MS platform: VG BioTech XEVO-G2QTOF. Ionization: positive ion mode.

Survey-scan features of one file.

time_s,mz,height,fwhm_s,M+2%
283,224.160,1.9e2,11,-
284,417.152,6.0e2,5,-
284,247.169,4.8e2,12,-
284,201.164,3.6e2,12,-
284,147.118,1.8e2,7,-
284,563.205,1.7e2,8,-
285,163.042,4.9e2,8,-
285,219.175,4.2e2,10,-
285,217.157,4.2e2,9,-
285,805.301,4.1e2,14,-
285,628.250,2.6e2,6,-
285,397.223,1.6e2,9,-
285,153.127,1.5e2,9,-
285,515.238,1.4e2,10,-
286,241.204,5.9e2,6,-
286,620.229,3.3e2,13,-
288,1064.444,3.0e2,7,-
288,111.020,2.8e2,41,-
288,130.966,1.5e2,29,-
289,708.235,1.2e2,15,-
291,693.240,5.7e2,6,-
291,251.137,4.4e2,12,-
291,663.237,4.2e2,16,-
291,553.247,3.5e2,10,-
291,709.297,3.0e2,11,-
291,678.225,1.9e2,19,-
292,1186.522,2.4e2,9,-
292,163.112,1.6e2,11,-
294,130.006,1.4e2,10,-
295,305.249,6.0e2,12,-
295,539.340,5.5e2,9,-
295,360.284,3.7e2,7,-
295,377.292,3.0e2,10,-
295,817.319,2.9e2,16,-
296,321.241,6.0e2,28,-
296,163.037,4.8e2,9,-
296,149.133,4.2e2,9,-
296,689.244,3.3e2,13,-
296,299.200,2.2e2,11,-
299,679.262,2.7e2,8,-
299,417.158,2.4e2,9,-
299,628.254,1.9e2,6,-
299,719.280,1.8e2,10,-
300,233.188,2.7e2,8,-
300,193.157,2.3e2,12,-
300,455.275,2.2e2,7,-
300,644.265,1.8e2,12,-
300,155.104,1.5e2,9,-
301,153.127,2.3e2,9,-
301,161.131,1.9e2,21,-
301,125.096,1.2e2,7,-
301,169.120,1.2e2,6,-
302,175.148,4.7e2,10,-
302,147.114,3.4e2,6,-
302,614.272,2.8e2,7,-
302,123.117,2.5e2,18,-
302,109.101,2.4e2,6,-
302,237.188,2.2e2,24,-
302,547.216,1.7e2,8,-
302,325.122,1.3e2,8,-
303,307.261,5.1e2,11,-
303,357.263,5.1e2,10,-
303,289.253,4.0e2,11,-
303,159.115,3.4e2,19,-
303,217.161,2.3e2,17,-
304,725.370,5.2e2,8,-
304,335.219,1.7e2,20,-
304,807.321,1.7e2,9,-
304,269.228,1.4e2,12,-
304,190.957,1.2e2,16,-
307,449.229,5.4e2,12,-
307,293.210,2.0e2,25,-
307,457.199,1.4e2,9,-
308,482.177,2.8e2,9,-
308,608.285,2.2e2,13,-
308,497.224,1.9e2,7,-
310,550.207,2.8e2,9,-
310,590.126,1.8e2,9,-
311,325.273,2.7e2,5,-
311,661.241,1.3e2,8,-
313,145.100,3.1e2,9,-
313,139.111,2.6e2,20,-
313,221.190,2.6e2,11,-
313,607.329,1.9e2,13,-
313,569.295,1.8e2,11,-
313,449.101,1.8e2,19,-
313,143.106,1.2e2,12,-
315,317.214,2.7e2,7,-
315,215.179,2.4e2,9,-
315,235.168,2.4e2,25,-
315,709.271,1.3e2,15,-
316,637.330,5.8e2,8,-
316,287.237,5.2e2,20,-
316,1140.362,4.8e2,8,-
316,207.067,4.6e2,15,-
316,551.285,3.3e2,11,-
316,119.084,2.6e2,30,-
316,303.236,2.1e2,20,-
316,163.112,1.6e2,12,-
316,291.265,1.5e2,11,-
